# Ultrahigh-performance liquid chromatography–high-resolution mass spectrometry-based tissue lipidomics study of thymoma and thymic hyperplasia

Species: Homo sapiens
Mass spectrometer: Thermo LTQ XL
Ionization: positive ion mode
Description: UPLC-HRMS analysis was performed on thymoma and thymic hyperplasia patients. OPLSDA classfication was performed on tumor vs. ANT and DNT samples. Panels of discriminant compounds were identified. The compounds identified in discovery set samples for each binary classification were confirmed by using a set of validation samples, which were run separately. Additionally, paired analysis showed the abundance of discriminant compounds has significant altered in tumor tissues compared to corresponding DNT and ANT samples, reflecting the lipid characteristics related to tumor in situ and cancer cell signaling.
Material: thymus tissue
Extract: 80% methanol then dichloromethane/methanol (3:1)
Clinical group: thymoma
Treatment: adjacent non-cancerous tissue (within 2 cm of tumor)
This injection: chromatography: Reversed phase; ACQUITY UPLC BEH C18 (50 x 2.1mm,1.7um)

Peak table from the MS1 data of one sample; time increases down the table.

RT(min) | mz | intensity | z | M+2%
17.33 | 878.788 | 1.1e4 | - | -
17.33 | 834.792 | 1.1e4 | - | -
17.35 | 384.338 | 2.5e4 | 1 | -
17.35 | 860.807 | 1.6e4 | 1 | -
17.35 | 199.978 | 1.3e4 | - | -
17.35 | 905.766 | 9.5e3 | - | -
17.35 | 384.311 | 8.2e3 | - | -
17.36 | 430.375 | 1.7e4 | - | -
17.36 | 900.746 | 1.1e4 | - | -
17.38 | 198.108 | 1.8e4 | - | -
17.40 | 799.905 | 7.3e3 | - | -
17.41 | 892.832 | 2.8e4 | - | -
17.41 | 429.395 | 2.0e4 | - | -
17.41 | 918.847 | 1.9e4 | - | -
17.41 | 429.417 | 1.3e4 | - | -
17.41 | 385.359 | 9.0e3 | - | -
17.41 | 836.806 | 7.7e3 | - | -
17.44 | 862.821 | 9.0e3 | 1 | 58
17.46 | 429.373 | 7.1e4 | - | -
17.46 | 866.817 | 1.9e4 | 1 | 21
17.46 | 893.834 | 1.9e4 | - | -
17.49 | 429.391 | 9.7e3 | - | -
17.49 | 919.863 | 7.5e3 | - | -
17.52 | 385.340 | 9.4e3 | - | -
17.54 | 384.366 | 1.3e4 | - | -
17.54 | 199.982 | 9.3e3 | - | -
17.55 | 198.099 | 1.6e4 | - | -
17.55 | 911.803 | 9.7e3 | 1 | -
17.57 | 907.851 | 7.5e4 | 1 | -
17.57 | 958.878 | 3.1e4 | 1 | -
17.59 | 199.980 | 1.1e4 | - | -
17.60 | 881.835 | 3.0e4 | 1 | -
17.60 | 198.101 | 1.5e4 | - | -
17.62 | 984.893 | 7.8e3 | 1 | -
17.67 | 894.847 | 1.5e4 | 1 | -
17.68 | 384.313 | 7.8e3 | - | -
17.70 | 920.862 | 2.5e4 | 1 | -
17.71 | 946.878 | 1.3e4 | 1 | -
17.79 | 960.894 | 3.6e4 | 1 | -
17.81 | 934.879 | 4.8e4 | 1 | -
17.81 | 908.863 | 3.6e4 | - | -
17.83 | 986.909 | 1.2e4 | 1 | -
17.84 | 384.364 | 2.2e4 | - | -
17.92 | 199.980 | 8.3e3 | - | -
